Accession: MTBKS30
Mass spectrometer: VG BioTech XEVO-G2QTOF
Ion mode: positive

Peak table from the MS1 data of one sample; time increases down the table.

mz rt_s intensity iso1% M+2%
130.963 109 5.8e2 - -
166.073 109 4.1e2 - -
138.091 109 5.1e2 - -
129.017 109 3.5e2 - -
202.950 109 7.9e2 - -
308.096 110 5.1e2 - -
308.084 110 6.2e2 - -
307.585 110 3.4e2 - -
139.004 110 3.1e2 - -
133.102 111 4.6e2 - -
307.083 111 6.9e2 - -
158.003 112 3.4e2 - -
136.061 112 7.5e2 - -
87.100 113 3.6e2 - -
307.082 114 6.9e2 - -
130.966 114 7.7e2 - -
139.003 114 3.2e2 - -
186.956 114 3.6e2 - -
136.063 115 3.0e2 - -
308.092 115 7.2e2 - -
284.101 115 5.1e2 - -
130.970 115 3.5e2 - -
113.963 115 3.4e2 - -
158.005 116 3.3e2 - -
182.986 116 3.2e2 - -
129.021 116 3.4e2 - -
158.002 117 3.6e2 - -
300.108 117 3.4e2 - -
169.970 117 3.1e2 - -
166.089 118 3.3e2 - -
169.976 118 3.9e2 - -
138.055 118 6.2e2 - -
158.004 118 3.1e2 - -
113.965 118 4.0e2 - -
353.088 119 4.0e2 - -
313.090 120 3.1e2 - -
307.083 120 5.4e2 - -
180.087 120 4.2e2 - -
313.096 120 4.4e2 - -
353.087 120 6.7e2 17 -
158.001 120 3.1e2 - -
356.112 121 3.7e2 - -
193.072 121 6.4e2 - -
200.127 121 3.6e2 - -
337.091 121 3.6e2 - -
467.053 121 3.4e2 - -
180.089 121 5.1e2 - -
186.957 121 3.5e2 - -
164.042 121 5.5e2 - -
313.091 121 5.0e2 - -
158.004 121 4.4e2 - -
165.055 121 3.6e2 - -
337.097 121 4.4e2 - -
411.069 121 6.6e2 - -
307.086 121 4.9e2 - -
356.106 122 4.2e2 - -
110.020 122 3.1e2 - -
203.082 122 3.3e2 - -
230.101 122 3.8e2 - -
212.089 122 3.2e2 - -
148.060 122 3.7e2 - -
353.089 123 4.6e2 - -
353.082 123 3.8e2 - -
230.103 123 4.8e2 - -
209.091 123 3.2e2 - -
305.067 123 5.6e2 - -
168.102 123 5.8e2 - -
305.064 124 7.1e2 - -
120.080 124 4.0e2 - -
169.975 124 3.5e2 - -
182.986 124 3.6e2 - -
303.081 124 3.4e2 - -
308.083 124 3.3e2 - -
355.100 124 6.4e2 - -
193.071 124 5.8e2 - -
113.963 124 3.7e2 - -
342.147 125 3.1e2 - -
206.100 125 4.1e2 - -
193.070 125 4.3e2 - -
180.088 125 4.2e2 - -
158.004 125 4.0e2 - -
342.140 127 4.7e2 - -
186.957 127 4.3e2 - -
272.077 127 3.9e2 - -
169.975 127 3.7e2 - -
182.985 128 3.3e2 - -
88.114 128 3.1e2 - -
111.018 129 3.3e2 - -
88.111 129 4.3e2 - -
308.092 129 3.4e2 - -
193.070 129 3.4e2 - -
182.986 130 3.7e2 - -
190.107 130 3.6e2 - -
163.041 130 3.1e2 - -
182.986 131 4.7e2 - -
355.101 131 5.4e2 - -
193.070 132 5.9e2 - -
186.958 132 3.7e2 - -
106.065 132 5.5e2 - -
308.092 132 5.2e2 - -
110.020 132 4.3e2 - -
252.139 132 4.0e2 - -
139.039 132 4.2e2 - -
286.127 133 3.4e2 - -
368.104 133 4.6e2 - -
368.097 133 4.1e2 - -
247.129 133 8.2e2 - -
188.129 133 3.8e2 - -
182.987 134 3.3e2 - -
141.958 134 6.5e2 - -
128.950 134 6.8e2 - -
169.977 134 4.4e2 - -
171.993 134 3.8e2 - -
158.003 134 3.4e2 - -
110.020 135 3.8e2 - -
131.052 135 6.1e2 - -
308.086 135 3.3e2 - -
186.954 135 4.5e2 - -
158.002 135 4.1e2 - -
168.089 135 4.3e2 - -
111.019 136 3.5e2 - -
182.983 136 3.2e2 - -
128.953 137 3.6e2 - -
107.047 137 5.6e2 - -
542.217 137 7.2e2 24 -
202.947 137 3.4e2 - -
132.052 137 4.1e2 - -
169.975 137 4.0e2 - -
190.088 137 4.0e2 - -
186.953 138 3.4e2 - -
190.084 138 3.8e2 - -
150.063 138 3.6e2 - -
163.036 138 3.2e2 - -
113.966 139 3.3e2 - -
202.951 140 8.2e2 - -
169.976 140 3.8e2 - -
165.054 141 4.0e2 - -
113.963 141 3.2e2 - -
251.138 141 6.1e2 - -
308.090 141 3.4e2 - -
186.954 142 4.7e2 - -
110.020 142 4.1e2 - -
171.992 142 3.8e2 - -
141.956 142 5.5e2 - -
202.954 143 5.5e2 - -
111.020 143 4.4e2 - -
279.135 143 7.3e2 - -
98.984 144 3.0e2 - -
158.002 144 4.3e2 - -
186.955 144 5.6e2 - -
169.049 144 3.4e2 - -
202.109 145 3.6e2 - -
182.985 145 3.6e2 - -
691.178 146 3.2e2 - -
113.964 146 3.8e2 - -
113.059 146 3.1e2 - -
308.096 146 3.2e2 - -
355.103 146 3.6e2 - -
186.955 146 5.2e2 - -
707.185 146 3.0e2 - -
692.201 147 3.8e2 - -
141.958 147 5.0e2 - -
516.118 147 3.3e2 - -
169.978 147 5.5e2 - -
518.138 148 6.5e2 - -
308.090 148 3.1e2 - -
705.173 148 5.1e2 - -
356.103 148 3.1e2 - -
515.124 148 7.7e2 - -
158.080 148 7.4e2 - -
707.182 148 4.6e2 - -
252.141 148 4.3e2 - -
691.173 148 7.1e2 - -
516.122 148 4.2e2 - -
169.975 149 4.7e2 - -
518.134 149 7.2e2 25 -
710.197 149 3.7e2 - -
327.105 149 3.7e2 - -
706.171 149 3.7e2 - -
481.212 149 4.2e2 - -
707.174 149 5.4e2 - -
481.197 149 5.3e2 - -
273.057 149 4.3e2 - -
518.128 149 5.4e2 - -
710.209 149 3.7e2 - -
308.088 149 3.4e2 - -
337.091 149 7.5e2 - -
689.169 149 3.9e2 - -
181.048 149 3.1e2 - -
518.151 150 4.1e2 - -
166.086 150 4.0e2 - -
179.035 150 3.9e2 - -
353.086 150 4.2e2 - -
370.085 150 3.9e2 - -
499.116 150 5.5e2 - -
516.115 150 3.8e2 - -
166.085 150 3.8e2 - -
354.092 150 3.5e2 - -
341.065 150 6.2e2 - -
251.135 150 4.5e2 - -
